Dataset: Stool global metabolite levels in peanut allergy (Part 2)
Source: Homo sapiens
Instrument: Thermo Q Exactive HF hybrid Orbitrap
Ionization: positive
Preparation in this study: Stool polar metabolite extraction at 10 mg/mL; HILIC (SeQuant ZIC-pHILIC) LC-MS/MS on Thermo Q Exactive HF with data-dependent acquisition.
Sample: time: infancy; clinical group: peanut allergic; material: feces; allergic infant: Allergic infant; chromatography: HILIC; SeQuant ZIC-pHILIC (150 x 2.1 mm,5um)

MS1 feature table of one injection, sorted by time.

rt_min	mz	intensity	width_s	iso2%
5.28	124.0892	1.1e5	12	-
5.28	292.6746	1.1e5	13	-
5.30	135.1021	2.9e5	45	-
5.30	234.1327	2.7e5	58	-
5.30	139.0182	2.4e5	12	-
5.30	204.1236	2.4e5	19	-
5.30	298.1271	1.7e5	33	-
5.30	263.1015	1.4e5	12	-
5.30	327.1028	1.3e5	37	-
5.32	233.1489	5.9e5	18	-
5.32	136.0623	4.2e5	15	-
5.32	394.1329	3.2e5	30	-
5.32	253.1115	2.3e5	23	-
5.32	90.0556	2.0e5	21	-
5.32	124.0258	1.6e5	8	-
5.32	238.1063	1.5e5	33	-
5.32	280.2735	1.2e5	31	-
5.34	124.3673	1.1e5	13	-
5.37	144.9826	6.6e5	49	-
5.37	131.0819	3.4e5	23	-
5.37	143.0821	3.1e5	21	-
5.37	461.2662	1.8e5	30	-
5.37	119.0608	1.4e5	18	-
5.37	213.0988	1.3e5	14	-
5.37	152.1286	1.1e5	25	-
5.37	251.1361	1.0e5	41	-
5.39	120.0449	2.8e5	20	-
5.39	204.1241	2.3e5	8	-
5.39	146.9808	2.2e5	34	-
5.39	298.1302	1.4e5	37	-
5.39	261.1461	1.3e5	13	-
5.39	281.1830	1.2e5	19	-
5.41	114.0555	4.2e5	30	-
5.41	125.0371	4.0e5	26	-
5.41	180.0884	3.8e5	15	-
5.41	165.0663	3.5e5	26	-
5.41	204.0873	2.9e5	25	-
5.41	394.1367	2.9e5	22	-
5.41	139.0506	2.0e5	14	-
5.41	280.1758	1.7e5	18	-
